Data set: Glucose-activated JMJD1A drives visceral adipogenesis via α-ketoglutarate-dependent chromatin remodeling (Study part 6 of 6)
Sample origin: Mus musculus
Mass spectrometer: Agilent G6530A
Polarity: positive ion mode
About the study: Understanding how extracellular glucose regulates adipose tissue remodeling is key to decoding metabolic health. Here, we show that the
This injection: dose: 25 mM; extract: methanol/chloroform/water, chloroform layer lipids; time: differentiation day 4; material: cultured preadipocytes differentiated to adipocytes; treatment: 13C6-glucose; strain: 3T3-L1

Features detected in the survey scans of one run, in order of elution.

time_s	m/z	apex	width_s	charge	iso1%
818	634.572	8.8e2	3	-	-
818	636.587	7.1e2	3	-	-
818	101.108	4.2e2	29	-	-
818	626.533	4.1e2	19	-	-
818	580.599	3.2e2	6	-	-
819	522.458	8.4e2	9	-	-
819	312.325	7.7e2	19	-	-
819	581.544	6.8e2	5	-	-
819	643.591	6.7e2	3	1	62
819	523.468	6.1e2	31	1	47
819	582.544	4.3e2	5	1	46
819	600.510	3.1e2	3	-	-
820	633.625	7.0e2	5	-	-
820	782.682	5.6e2	6	1	47
820	341.303	5.0e2	4	-	-
820	538.525	3.1e2	7	-	-
820	809.693	3.0e2	5	-	-
820	283.264	2.8e2	19	-	-
820	768.673	2.5e2	5	-	-
820	534.559	6.4e2	6	1	38
820	339.289	4.9e2	6	-	-
820	365.359	4.6e2	25	-	-
820	466.496	4.4e2	4	-	-
820	652.629	4.3e2	6	-	-
820	894.689	3.3e2	5	1	74
820	773.661	3.2e2	8	1	77
821	804.682	4.4e2	11	1	61
821	185.118	3.2e2	4	-	-
821	565.558	2.8e2	12	-	-
822	388.271	2.8e2	8	-	-
822	671.615	1.1e3	4	1	53
822	696.617	7.9e2	7	-	-
822	673.624	7.6e2	5	1	64
822	852.649	5.8e2	5	1	49
822	605.551	5.7e2	6	-	-
822	381.298	4.9e2	6	-	-
822	832.700	4.2e2	10	1	61
822	606.555	4.1e2	5	1	35
822	529.459	3.2e2	4	1	53
822	382.306	2.6e2	5	-	-
